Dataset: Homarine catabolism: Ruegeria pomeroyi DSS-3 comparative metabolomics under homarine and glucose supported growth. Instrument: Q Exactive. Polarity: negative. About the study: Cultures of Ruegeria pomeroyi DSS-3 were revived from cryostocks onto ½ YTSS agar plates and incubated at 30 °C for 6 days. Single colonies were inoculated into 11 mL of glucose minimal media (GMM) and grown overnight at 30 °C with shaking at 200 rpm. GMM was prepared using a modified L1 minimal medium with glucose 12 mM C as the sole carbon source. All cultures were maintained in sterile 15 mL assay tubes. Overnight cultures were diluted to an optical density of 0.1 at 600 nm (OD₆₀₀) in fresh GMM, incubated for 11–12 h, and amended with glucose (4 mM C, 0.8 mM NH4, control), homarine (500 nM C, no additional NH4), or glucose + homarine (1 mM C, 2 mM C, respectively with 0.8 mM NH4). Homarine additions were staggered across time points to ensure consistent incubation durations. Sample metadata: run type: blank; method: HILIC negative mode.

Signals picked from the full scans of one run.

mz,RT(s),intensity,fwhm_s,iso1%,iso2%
115.998,1485,7.3e4,18,-,-
93.027,1485,1.9e5,42,-,-
140.034,1485,1.8e5,55,-,-
80.013,1485,1.7e5,34,-,-
121.028,1485,1.1e5,9,-,-
115.002,1485,1.1e5,38,-,-
111.038,1485,8.9e4,41,-,-
234.099,1485,8.4e4,17,-,-
112.014,1486,3.0e5,67,-,-
130.013,1486,3.0e5,39,-,-
196.036,1486,1.4e5,23,-,-
115.022,1486,9.4e4,29,-,-
66.034,1486,8.8e4,27,-,-
114.055,1486,5.7e4,15,-,-
88.039,1488,1.4e5,67,-,-
103.002,1488,2.6e5,46,-,-
169.025,1488,1.7e5,54,-,-
80.024,1488,1.2e5,71,-,-
107.011,1488,9.7e4,60,-,-
230.104,1488,7.3e4,12,-,-
265.058,1488,6.3e4,6,-,-
121.998,1489,6.5e4,11,-,-
247.084,1489,5.8e4,13,-,-
250.094,1490,9.5e4,27,-,-
127.039,1490,7.7e4,19,-,-
231.088,1490,7.0e4,12,-,-
146.046,1490,6.0e4,13,-,-
165.030,1491,2.3e5,66,-,-
157.025,1491,1.5e5,48,-,-
269.053,1491,6.5e4,9,-,-
276.074,1491,6.0e4,7,-,-
250.947,1492,6.3e4,9,-,-
69.016,1493,3.4e5,50,-,-
142.014,1493,1.3e5,45,-,-
227.313,1493,9.2e4,11,-,-
101.023,1494,2.7e5,10,-,-
106.016,1494,2.1e5,7,-,-
208.036,1494,8.6e4,10,-,-
194.068,1494,7.5e4,6,-,-
253.058,1494,6.8e4,8,-,-
